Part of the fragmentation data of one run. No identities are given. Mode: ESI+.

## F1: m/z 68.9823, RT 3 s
mz,RA
61.9730,999

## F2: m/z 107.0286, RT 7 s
mz,RA
56.9636,61
59.0066,58
60.9850,33
68.9823,16
75.0003,15
77.0185,92
78.9956,162
88.9520,212
88.9906,212
89.0194,36
89.0372,9
93.0995,9
97.9595,265
98.0139,5
107.0287,999

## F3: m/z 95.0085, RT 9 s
mz,RA
64.9966,50
71.9615,100
71.9826,8
75.0033,20
76.9995,13
84.9590,32
88.9515,38
90.9940,45
92.9937,141
93.0284,7
95.0084,999

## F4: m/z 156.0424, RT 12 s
mz,RA
78.9833,743
79.9814,31
84.9597,413
89.9668,266
91.9326,375
96.0120,119
96.9708,23
97.9600,582
98.0116,23
99.9546,235
103.9718,319
112.0518,641
119.9498,385
120.0097,11
120.9488,97
122.9421,43
124.9629,144
132.9026,272
133.9602,96
138.9650,999
139.0034,39
139.0238,18
156.0388,240

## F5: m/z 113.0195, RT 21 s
mz,RA
50.9090,11
56.9422,81
56.9575,11
56.9744,86
57.0683,46
68.9809,112
84.9594,752
95.0081,768
95.0532,10
98.9731,108
103.9500,35
113.0193,999

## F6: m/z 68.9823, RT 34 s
mz,RA
59.9656,481
68.9813,999

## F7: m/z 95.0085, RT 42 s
mz,RA
75.0030,94
76.9975,162
92.9926,289
95.0089,999

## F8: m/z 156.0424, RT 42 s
mz,RA
67.9772,90
78.9825,158
86.9534,176
89.9688,526
89.9999,52
90.0197,30
91.9059,46
91.9787,62
95.0097,32
98.9767,429
99.0313,16
111.1460,68
112.0532,999
114.9502,209
118.9383,254
119.9494,208
120.9549,189
124.9524,240
146.9170,411
156.0447,199

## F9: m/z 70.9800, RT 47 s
mz,RA
70.9802,138
71.0493,999
71.0844,19

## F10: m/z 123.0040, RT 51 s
mz,RA
75.0016,128
75.0167,22
75.0390,11
86.9638,36
86.9930,56
90.9754,66
95.0074,511
95.0443,6
104.9637,70
105.0011,62
108.9426,135
108.9913,11
123.0038,999

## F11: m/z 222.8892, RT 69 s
mz,RA
96.9202,199
164.9289,296
222.8876,999

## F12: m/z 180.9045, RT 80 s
mz,RA
83.0207,199
117.9402,36
120.9651,96
164.0673,6
180.9035,999

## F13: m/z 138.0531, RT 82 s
mz,RA
78.0314,158
78.0553,6
80.9475,304
80.9806,8
138.0560,999

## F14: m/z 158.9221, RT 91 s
mz,RA
61.0396,250
100.9150,53
100.9290,18
112.9872,84
126.9428,61
140.9204,46
143.1190,64
156.1704,53
158.9236,999

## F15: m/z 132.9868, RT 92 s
mz,RA
60.9567,20
101.0061,71
132.9874,999

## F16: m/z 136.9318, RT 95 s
mz,RA
72.0804,75
118.9543,79
136.9308,999

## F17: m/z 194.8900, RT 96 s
mz,RA
113.0138,10
176.9356,84
194.8907,999

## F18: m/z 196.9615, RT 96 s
mz,RA
80.9478,985
81.0748,25
98.9849,789
99.0245,16
99.1248,28
160.9265,28
178.9095,62
196.9606,999

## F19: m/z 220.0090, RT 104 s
mz,RA
110.0248,251
162.0506,999
162.1411,32
203.0721,126

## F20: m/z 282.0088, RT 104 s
mz,RA
72.0799,21
162.0488,45
164.9289,561
169.1448,10
205.0836,12
231.0984,12
246.8252,44
253.0327,73
282.0091,999

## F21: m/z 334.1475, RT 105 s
mz,RA
80.9468,71
82.9444,23
95.0112,41
124.9383,25
140.0320,116
140.0659,88
142.9482,11
171.9830,50
180.9023,85
182.9001,14
202.8861,13
216.8735,70
217.0682,999
218.0687,99
218.8745,47
218.9300,22
233.9543,42
238.8530,102
240.8533,53
266.9663,38
276.8280,53
277.0113,22
296.2607,37
296.9845,19
297.9767,48
298.8949,35
302.1057,21

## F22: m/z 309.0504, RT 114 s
mz,RA
100.9924,126
110.9739,31
128.9862,487
135.0050,111
138.9701,22
145.0167,31
146.9969,61
164.9782,51
173.0128,999
174.9862,21
191.0344,21
200.9210,16
201.0078,82
202.9370,21
210.9845,140
216.9715,15
218.9321,107
219.0189,409
242.9729,13
243.2784,22

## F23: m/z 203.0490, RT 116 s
mz,RA
71.0603,42
82.0639,108
85.0141,188
85.0284,999
85.0539,27
94.9975,443
97.8969,20
100.0732,69
103.0222,151
103.0413,20
113.0193,213
116.0792,23
121.0142,47
123.0057,17
129.0376,196
135.0014,195
139.0254,881
139.0690,18
140.0186,43
145.0552,11
157.0332,239
164.9320,45
167.0139,25
186.1143,49
203.0467,61

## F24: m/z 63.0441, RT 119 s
mz,RA
62.9628,999
62.9898,704
63.0151,27
63.0414,334
63.0831,15

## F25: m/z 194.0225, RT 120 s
mz,RA
58.0644,116
101.0030,407
101.0222,54
128.9851,193
132.1071,283
136.0116,109
157.8554,12
194.0204,999

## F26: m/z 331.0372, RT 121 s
mz,RA
74.0015,19
124.9356,23
128.9847,545
145.0130,46
150.9810,456
160.9486,24
162.9703,103
168.9801,999
169.0273,29
173.0139,925
173.0631,29
180.8997,146
194.9815,176
195.0083,325
195.0469,26
196.9507,142
201.0047,222
208.9082,137
213.0171,77
222.9814,127
223.9828,110
232.9816,62
239.0036,153
239.0227,53
240.8488,52
240.9140,470
240.9997,931
241.0428,55
244.1166,23
248.8844,138
248.9913,68
270.9205,96
276.8346,159
279.0770,105

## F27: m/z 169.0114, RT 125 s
mz,RA
106.9757,57
125.0229,123
125.0447,18
125.1263,5
127.0880,68
132.8895,23
133.0052,119
136.9314,439
136.9815,68
137.1333,12
149.0043,24
150.9816,121
151.0548,92
151.0971,28
169.0104,999

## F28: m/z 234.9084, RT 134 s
mz,RA
119.0072,205
119.0637,14
188.9272,46
189.2090,31
203.1272,47
203.1522,11
216.8913,72
216.9415,31
217.0343,57
223.7865,7
234.9087,999

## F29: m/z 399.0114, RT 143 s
mz,RA
84.9610,51
98.9746,63
124.9908,274
126.9678,33
143.0008,23
166.9641,36
168.9811,136
169.0342,142
171.0144,27
186.9908,300
189.0236,10
206.9817,999
207.0351,11
207.9735,22
212.9667,44
215.0162,45
230.9796,92
251.0119,12
264.9594,13
265.0237,30
267.0031,203
280.9246,54
286.9232,45
292.9676,30
293.0185,139
294.0295,63
294.9959,125
318.9990,110
337.0000,16
352.9127,30
354.9719,35
361.0311,48
362.9898,30
370.9600,33
381.0332,62

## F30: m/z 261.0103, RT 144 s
mz,RA
74.9316,104
83.0007,93
85.0107,479
86.9932,148
96.9931,369
101.0059,417
109.0114,580
109.8673,68
111.0260,202
115.9906,444
122.0136,386
122.0359,68
127.0217,478
129.0050,366
129.0517,190
130.0849,556
135.0030,999
136.9284,315
140.9860,777
147.9893,695
153.0057,265
154.9820,138
156.9894,114
163.9781,586
170.8621,151
171.0146,448
180.0025,280
181.0915,190
188.9654,76
196.9949,250
199.0028,136
206.9833,616
211.0044,453
215.0012,147
228.9797,758
261.0088,455

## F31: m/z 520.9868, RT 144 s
mz,RA
124.9940,108
136.9299,61
140.9885,79
141.0232,56
168.9807,74
170.9994,59
185.0127,142
186.9921,297
210.9956,52
211.0289,130
215.0170,125
222.8782,99
224.9450,67
230.9810,999
237.0102,178
238.9599,144
248.9474,66
268.0549,55
282.7317,44
289.0250,83
299.0096,94
300.9817,105
306.9243,45
310.9470,72
317.0199,214
318.9960,439
328.9580,321
342.9956,96
346.9365,64
355.9517,84
361.0075,256
386.9853,124
404.9977,499
406.0120,56
423.0059,344
482.9425,69

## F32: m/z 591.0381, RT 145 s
mz,RA
98.9772,112
124.9911,99
140.9877,59
143.0149,103
144.0051,27
168.9805,386
183.0324,42
185.0120,132
186.9917,357
211.0306,95
213.0015,39
215.0138,55
227.0221,26
230.9823,999
237.0034,72
254.9145,65
275.0029,34
291.0025,68
299.0049,185
300.9868,135
314.9410,45
317.0246,92
318.9963,154
324.9865,64
326.9999,84
342.9984,42
362.0110,91
378.9508,58
386.9908,51
402.8814,26
405.0003,392
422.9777,46
423.0082,416
474.9438,79
486.8929,34
541.9124,29

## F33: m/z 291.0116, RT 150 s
mz,RA
129.0187,142
147.0277,17
157.0146,24
175.0241,337
175.2012,8
193.0370,358
193.1104,6
193.1552,34
193.1732,12
208.9758,119
242.1458,98
244.9716,56
249.8745,21
252.9608,35
258.9307,119
258.9764,62
267.8552,44
267.8893,5
272.9044,54
272.9597,98
281.9451,59
291.0097,999

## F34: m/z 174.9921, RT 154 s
mz,RA
84.9589,64
97.9671,72
100.9928,29
115.0017,47
120.9524,14
128.9535,77
128.9862,159
129.0181,574
129.0565,33
129.1704,8
130.0292,9
139.0031,149
142.9191,39
147.0297,178
156.9617,30
156.9834,16
157.0149,119
157.0533,49
157.1750,10
174.9902,999

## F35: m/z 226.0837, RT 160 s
mz,RA
56.9650,999
84.9620,598
98.9803,702
111.0451,620
118.9201,956
136.9296,950
156.9573,346
180.9417,146

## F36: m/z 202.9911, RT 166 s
mz,RA
56.9636,31
110.9742,16
138.9774,23
156.9812,999
159.1113,11
184.9454,31
184.9742,32
185.0032,109

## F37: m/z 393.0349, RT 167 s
mz,RA
110.9737,16
138.9708,26
141.0210,14
156.9445,59
156.9821,999
157.0444,11
240.9296,10
242.9519,19
256.9987,137
274.9235,44
274.9766,27
275.0073,385
276.0225,39
277.0781,14
327.8553,23
356.9211,41
374.9333,36

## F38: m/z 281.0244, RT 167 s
mz,RA
55.0189,57
62.9811,280
81.9567,38
118.9960,90
124.9913,61
133.0059,40
135.1343,12
141.0554,16
162.9974,999
163.0428,15
163.8181,18
178.0775,19
180.9596,28
181.0117,43
181.8277,35
184.9781,62
190.9819,40
212.8514,21
216.9428,28
217.0104,115
218.9007,53
230.9559,96
234.9260,99
234.9751,41
244.9256,36
244.9992,45
245.1831,13
262.9191,33

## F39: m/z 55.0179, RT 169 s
mz,RA
53.0381,318
55.0177,999

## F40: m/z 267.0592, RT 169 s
mz,RA
57.0689,999
82.9812,289
83.0841,639
122.0684,429
130.8904,680
136.1258,141
136.9344,273
147.0233,355
147.0360,127
155.0318,413
162.9960,575
174.8787,704
186.9138,287
188.9949,335
198.9305,560
230.9050,210
232.9101,208
234.9153,143
267.0576,438

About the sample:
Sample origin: Mus musculus
Instrument: 6545 Q-TOF LC/MS
Study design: Bronchoalveolar lavage fluid from mice with or without induced acute respiratory distress syndrome (ARDS) was profiled by untargeted metabolomics. ARDS mice were treated with engineered extracellular vesicles carrying IL10 or IL4, compared with LPS-only and sham groups and healthy controls.
Preparation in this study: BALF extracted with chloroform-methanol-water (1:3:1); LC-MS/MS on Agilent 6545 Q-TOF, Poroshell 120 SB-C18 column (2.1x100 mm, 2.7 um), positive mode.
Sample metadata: material: bronchoalveolar lavage fluid; extract: chloroform-methanol-water (1:3:1); health: ARDS model; treatment: sham (no EV treatment); latitude and longitude as deposited: 40.00 N, 83.02 W
Dataset: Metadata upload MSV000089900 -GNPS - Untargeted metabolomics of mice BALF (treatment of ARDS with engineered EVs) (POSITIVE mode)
